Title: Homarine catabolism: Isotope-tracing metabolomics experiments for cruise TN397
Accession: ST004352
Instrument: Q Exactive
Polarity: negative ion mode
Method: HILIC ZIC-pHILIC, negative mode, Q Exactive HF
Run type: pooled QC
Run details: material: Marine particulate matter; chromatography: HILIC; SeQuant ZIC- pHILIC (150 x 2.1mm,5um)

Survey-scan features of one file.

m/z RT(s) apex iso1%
123.948 631 3.0e5 -
435.489 631 8.6e4 -
695.999 631 5.5e4 -
599.492 631 5.3e4 -
160.061 632 1.4e5 -
119.089 632 1.2e5 -
515.993 632 1.1e5 -
624.995 632 5.8e4 -
270.112 632 5.0e4 -
499.657 632 4.8e4 -
110.035 633 1.7e5 -
164.086 633 8.0e4 -
543.493 633 7.0e4 -
694.668 633 6.5e4 -
434.491 633 5.8e4 -
694.002 633 5.7e4 -
542.494 633 4.8e4 -
145.069 634 1.9e5 -
328.484 634 1.7e5 -
356.983 635 2.0e5 -
299.986 635 1.4e5 -
277.093 635 1.2e5 -
357.982 635 9.4e4 -
838.007 635 6.9e4 -
203.056 635 6.5e4 -
498.325 635 6.0e4 -
136.032 635 5.8e4 -
625.993 635 5.7e4 -
783.006 635 5.1e4 -
500.322 635 4.9e4 -
332.478 635 4.9e4 -
99.019 636 1.0e5 -
345.131 636 9.8e4 -
107.037 636 6.8e4 -
836.009 636 6.6e4 -
595.497 636 6.4e4 -
185.083 636 5.7e4 -
158.046 636 4.8e4 -
358.980 637 9.4e4 -
597.495 637 8.4e4 -
383.485 637 7.9e4 -
491.488 637 7.3e4 -
695.333 637 6.1e4 -
197.973 638 4.7e5 -
144.969 638 3.8e5 -
125.945 638 3.2e5 -
303.980 638 2.4e5 -
354.986 638 2.0e5 -
409.986 638 1.6e5 44
91.966 638 1.6e5 -
330.481 638 1.5e5 -
199.970 638 1.1e5 -
331.480 638 1.1e5 -
305.977 638 1.0e5 -
489.491 638 8.9e4 -
596.496 638 7.9e4 -
693.337 638 7.2e4 -
252.973 638 6.5e4 -
837.008 638 6.4e4 -
488.493 638 6.0e4 -
544.492 638 5.8e4 -
353.988 638 5.8e4 -
541.496 638 5.2e4 -
568.996 638 5.1e4 -
301.983 639 3.1e5 -
108.919 639 2.2e5 -
106.922 639 1.9e5 -
329.483 639 1.9e5 -
250.976 639 1.8e5 -
246.982 639 1.8e5 -
464.987 639 1.7e5 -
146.866 639 1.6e5 -
460.993 639 1.4e5 -
407.989 639 1.1e5 -
127.942 639 1.1e5 -
463.988 639 1.0e5 -
517.990 639 1.0e5 39
436.488 639 8.3e4 -
382.486 639 8.2e4 -
622.998 639 7.9e4 -
110.916 639 7.2e4 -
437.486 639 6.6e4 -
352.989 639 6.0e4 -
730.004 639 5.0e4 51
174.076 640 2.8e5 -
623.996 640 9.1e4 -
621.999 640 6.2e4 -
381.488 640 5.7e4 -
305.088 641 7.3e4 -
144.869 641 1.5e5 -
408.988 641 8.2e4 -
148.863 642 6.1e4 -
157.010 643 7.9e4 -
110.925 644 3.7e5 16
118.050 644 2.2e5 -
126.902 645 1.4e5 -
109.040 646 3.6e5 -
99.969 646 8.4e4 -
100.970 646 6.1e4 -
92.927 647 5.6e5 -
114.919 647 8.5e4 -
96.921 647 7.9e4 -
128.900 647 7.9e4 -
74.023 647 7.6e4 -
94.924 648 4.1e5 -
99.019 648 1.1e5 -
189.088 648 7.9e4 -
253.093 649 2.4e5 -
92.959 649 2.0e5 -
134.883 649 1.6e5 -
286.912 649 1.4e5 -
330.919 649 1.1e5 -
94.956 649 8.3e4 -
330.061 649 8.3e4 -
132.867 649 6.9e4 -
210.931 650 6.4e5 -
155.910 650 6.0e5 -
217.048 650 5.2e5 -
157.907 650 4.6e5 -
130.956 650 3.3e5 -
217.930 650 2.1e5 -
245.043 650 2.0e5 -
219.927 650 1.7e5 -
79.956 650 1.0e5 -
232.924 650 1.0e5 -
159.905 650 9.7e4 -
211.931 650 9.2e4 -
181.965 650 8.9e4 -
247.040 650 7.2e4 -
199.004 650 6.7e4 -
134.894 651 2.5e5 -
209.934 651 1.6e5 -
108.936 651 9.6e4 -
136.891 651 8.4e4 -
169.833 651 7.2e4 -
167.836 651 6.3e4 -
219.045 652 1.4e5 -
114.019 652 8.6e4 -
61.998 652 7.0e4 -
74.961 652 6.0e4 -
143.107 653 1.5e5 -
214.080 653 7.8e4 -
171.831 653 5.0e4 -
150.030 653 4.8e4 -
128.032 653 5.8e5 -
181.071 653 1.5e5 -
138.066 656 1.2e5 -
161.082 656 5.1e4 -
211.912 656 4.8e4 -
166.054 657 6.5e5 -
161.046 657 9.0e4 -
210.078 657 5.8e4 -
90.970 658 5.3e5 -
131.035 658 3.3e5 -
136.051 658 3.1e5 -
111.055 658 2.4e5 -
163.062 658 2.4e5 -
122.035 658 2.2e5 -
84.008 658 1.7e5 -
108.019 658 1.6e5 -
186.078 658 1.5e5 -
162.067 658 1.4e5 -
184.062 658 5.6e4 -
200.094 658 5.4e4 -
165.077 658 4.8e4 -
66.008 659 2.9e5 -
164.046 659 5.5e4 -
61.004 660 7.6e4 -
140.965 660 5.9e4 -
61.010 660 5.9e4 -
321.050 661 1.3e5 -
100.039 661 7.7e4 -
160.062 661 5.7e4 -
138.066 662 1.6e5 -
98.035 662 8.0e4 -
73.016 662 6.0e4 -
127.050 662 4.9e4 -
95.975 663 2.4e5 -
165.040 663 1.1e5 -
135.970 665 5.0e4 -
61.017 666 5.0e5 -
154.061 666 1.7e5 -
101.023 666 1.5e5 -
77.968 666 4.9e4 -
145.013 666 7.4e4 -
80.011 666 5.7e4 -
157.011 666 5.3e4 -
211.912 666 4.9e4 -
280.104 668 1.8e5 -
82.960 669 5.0e4 -
100.003 670 6.6e4 -
117.091 670 4.9e4 -
289.042 671 1.0e5 -
286.106 671 6.8e4 -
331.115 672 2.4e5 -
441.037 672 1.8e5 -
147.029 672 5.5e4 -
85.028 673 2.7e5 -
312.130 673 2.0e5 -
535.152 673 1.7e5 27
